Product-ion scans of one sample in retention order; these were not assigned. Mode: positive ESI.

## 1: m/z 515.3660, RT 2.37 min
strong (>30%): 515.367
medium (5-30%): 217.018 247.165 265.175 273.183 321.240 411.175 462.403
weak (<5%): 59.063 245.151 259.068 291.194 455.158 455.183 455.208

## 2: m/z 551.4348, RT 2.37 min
strong (>30%): 295.196 551.436
medium (5-30%): 59.063 195.039 313.208 491.239 491.303
weak (<5%): 184.073 490.222 497.435 533.371

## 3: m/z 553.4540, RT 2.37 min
strong (>30%): 553.459
medium (5-30%): 59.063 296.199 497.354
weak (<5%): 184.075 195.031 295.187 295.197 297.182 297.203 493.270 512.207

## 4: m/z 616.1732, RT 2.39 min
strong (>30%): 616.176
medium (5-30%): 557.167
weak (<5%): 301.206 337.227 338.220 497.159 498.138 512.196 563.478 580.491 614.206

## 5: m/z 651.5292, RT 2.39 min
strong (>30%): 184.075 651.527
medium (5-30%): 59.064 185.078 457.338 489.216 547.278 607.389
weak (<5%): 217.015 232.978 291.035 395.070 457.299 593.472 613.440

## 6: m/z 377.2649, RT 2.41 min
strong (>30%): 256.964 377.267
medium (5-30%): 195.038 274.975 295.193
weak (<5%): 98.975 214.954 316.977 316.995 317.026 335.194 342.309

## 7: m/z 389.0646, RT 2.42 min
strong (>30%): 195.036
medium (5-30%): 116.968 371.053 389.064
weak (<5%): 134.978

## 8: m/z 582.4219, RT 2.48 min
strong (>30%): 524.371
medium (5-30%): 184.074 506.358 582.423

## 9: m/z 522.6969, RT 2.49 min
strong (>30%): 184.075 328.325 504.360
medium (5-30%): 104.108 492.288 504.334 504.422
weak (<5%): 100.077 125.001 125.005 196.045

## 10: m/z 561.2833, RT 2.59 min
strong (>30%): 561.284
medium (5-30%): 59.064 479.206
weak (<5%): 195.035 367.164 441.157 441.166 479.186 501.159 501.187 501.260 544.469

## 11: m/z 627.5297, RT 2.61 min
strong (>30%): 627.526
medium (5-30%): 59.063 195.034 433.386
weak (<5%): 104.108 219.174 431.361 433.227 433.352 461.149 465.382 564.478 569.401 578.483 586.310 592.384 609.397 609.419 609.444 610.404

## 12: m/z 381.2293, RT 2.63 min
strong (>30%): 321.210
medium (5-30%): 339.220 381.233
weak (<5%): 322.217

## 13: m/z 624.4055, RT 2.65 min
strong (>30%): 624.412
medium (5-30%): 59.063 525.372 562.319 564.328
weak (<5%): 104.108 184.073 185.077 195.033 321.210 430.247 430.376 447.219 459.223 479.197 503.239 504.236 504.302 506.287 519.195 520.185 520.264 553.444 561.472 564.147 564.166 564.243 564.372 566.085 571.465 580.329 589.463 589.473 606.409 607.431 607.484

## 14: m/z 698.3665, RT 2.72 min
strong (>30%): 638.308 698.364
medium (5-30%): 59.063 526.181 581.237 582.246 637.304 639.312
weak (<5%): 525.183 638.150 659.284 660.286

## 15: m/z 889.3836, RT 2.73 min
strong (>30%): 195.037 253.090 695.355 889.381
medium (5-30%): 59.063

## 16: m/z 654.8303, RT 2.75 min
strong (>30%): 581.241 637.303 638.308
medium (5-30%): 337.023 393.086 525.179 526.182 582.246
weak (<5%): 469.116

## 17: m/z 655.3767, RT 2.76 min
strong (>30%): 582.244 638.306
medium (5-30%): 526.182 581.241
weak (<5%): 525.179 637.303

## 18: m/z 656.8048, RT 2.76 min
strong (>30%): 583.248 637.302 639.310
medium (5-30%): 525.179 526.183 527.185 581.241 582.246 584.247 638.309 640.313 654.330 656.810
weak (<5%): 338.028 394.088

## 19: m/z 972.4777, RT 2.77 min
strong (>30%): 637.306
medium (5-30%): 581.242 654.328 972.482

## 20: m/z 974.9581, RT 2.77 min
strong (>30%): 637.300 659.288 974.950
medium (5-30%): 581.246 638.302 639.317 654.329
weak (<5%): 525.171

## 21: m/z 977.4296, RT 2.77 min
strong (>30%): 659.285 977.433
medium (5-30%): 638.316 695.341 696.356
weak (<5%): 341.102 916.280

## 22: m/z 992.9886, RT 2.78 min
strong (>30%): 637.304 695.355
medium (5-30%): 581.245 654.309 654.344 992.998
weak (<5%): 59.065 659.301

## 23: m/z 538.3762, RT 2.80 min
strong (>30%): 184.074 521.417
medium (5-30%): 104.109 283.054 391.356 485.394 503.410 520.368
weak (<5%): 86.096 125.005 195.040 279.230 281.045 283.268 355.318 376.316 467.381 467.396 521.141

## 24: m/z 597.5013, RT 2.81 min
strong (>30%): 404.361 561.490 562.491 579.496 597.501
medium (5-30%): 137.060 138.065 141.017 263.238 279.231 281.252 299.265 317.272 403.359 428.360 463.372 469.368 526.468 544.369 544.476 579.438 580.396 580.510
weak (<5%): 161.062 195.102 245.227 297.252 298.299 327.225 407.393 421.414 431.394 437.397 525.463 537.361 543.458

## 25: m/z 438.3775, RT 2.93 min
strong (>30%): 239.151 421.342 438.384
medium (5-30%): 59.064 89.061 133.086 177.112 195.123 403.345 421.367 421.383
weak (<5%): 143.104 149.016 151.101 256.959 257.974 305.245 421.263

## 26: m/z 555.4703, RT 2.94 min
strong (>30%): 59.063 356.076 372.102 555.471
medium (5-30%): 223.070 267.001 356.053 371.109 372.121
weak (<5%): 282.054 355.065

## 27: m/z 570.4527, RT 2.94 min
strong (>30%): 371.224 570.456
medium (5-30%): 133.086 177.109 517.451 535.474 553.492
weak (<5%): 89.060 147.116 195.128 327.206 407.383 499.443 553.430

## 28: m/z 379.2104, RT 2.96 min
strong (>30%): 149.023 214.952 217.017 280.096
medium (5-30%): 59.067 71.088 101.057 232.969 256.974 257.963 258.955 258.968 274.905 275.015 276.970 279.093 296.967 298.901 318.979 361.333 379.208
weak (<5%): 55.057 119.067 161.135

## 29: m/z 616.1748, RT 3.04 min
strong (>30%): 616.174
medium (5-30%): 282.253 557.161
weak (<5%): 119.084 180.148 199.025 245.226 246.229 247.238 263.236 264.243 265.248 281.246 283.252 299.261 300.262 301.269 317.272 318.271 319.274 440.371 498.148 543.142 556.332 562.482 563.496 580.485 581.489 599.507 614.187

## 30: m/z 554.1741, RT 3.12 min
strong (>30%): 355.069 371.100
medium (5-30%): 207.032 223.064 266.999 281.052 297.080 519.136 537.149 554.174
weak (<5%): 285.012 341.020 503.104

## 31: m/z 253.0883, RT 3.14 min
strong (>30%): 59.063 116.968 195.035
medium (5-30%): 134.979 253.088
weak (<5%): 88.937 114.953 152.987

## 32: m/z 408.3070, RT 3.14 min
strong (>30%): 149.026 195.122 221.174 250.181 408.306
medium (5-30%): 81.019 89.063 133.084 150.087 164.104 178.119 192.131 206.155 249.178 266.168 283.046 309.038 362.307 391.333 406.282 406.297
weak (<5%): 71.088 94.027 195.037 209.030 294.166 373.285 391.290

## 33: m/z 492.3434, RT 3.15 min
strong (>30%): 492.342
medium (5-30%): 307.108 363.173 419.233 475.297
weak (<5%): 71.078 86.098 125.000 163.014 166.066 195.033 251.045 297.278 320.316 320.335 338.343 397.074 419.254 433.278 474.353 475.329 490.771

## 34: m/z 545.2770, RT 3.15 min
strong (>30%): 229.002 435.168
medium (5-30%): 183.041 379.105 545.276
weak (<5%): 165.030

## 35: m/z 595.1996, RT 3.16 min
strong (>30%): 560.471 595.198
medium (5-30%): 59.063 279.230 392.365 401.191 405.376 406.377 542.460 559.465 577.487 578.469 578.490
weak (<5%): 478.391 535.173

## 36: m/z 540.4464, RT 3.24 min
strong (>30%): 195.035 196.038 327.197 540.442
medium (5-30%): 89.062 116.965 133.085 346.337 469.398 480.222 481.222 487.419 505.428 523.422
weak (<5%): 134.977 177.113 191.102 221.133 251.199 445.401 459.415 505.075

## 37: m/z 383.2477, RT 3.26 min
strong (>30%): 323.225
medium (5-30%): 341.237 383.251
weak (<5%): 309.206 324.231

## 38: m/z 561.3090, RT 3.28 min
strong (>30%): 217.017
medium (5-30%): 367.283 561.309
weak (<5%): 501.279

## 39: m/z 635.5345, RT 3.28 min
strong (>30%): 635.530
medium (5-30%): 59.063 329.245 355.213 441.996 517.252
weak (<5%): 195.034 217.021 232.984 250.992 291.048 291.193 293.015 311.009 337.201 351.048 351.324 353.199 373.220 383.310 509.297 575.287 575.322 579.250 582.417 618.005 618.436

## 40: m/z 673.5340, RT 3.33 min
strong (>30%): 329.242 673.533
medium (5-30%): 367.283 389.262 613.496

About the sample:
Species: Homo sapiens
Sample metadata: material: fasted plasma; clinical group: healthy control; method: positive mode QTOF
Data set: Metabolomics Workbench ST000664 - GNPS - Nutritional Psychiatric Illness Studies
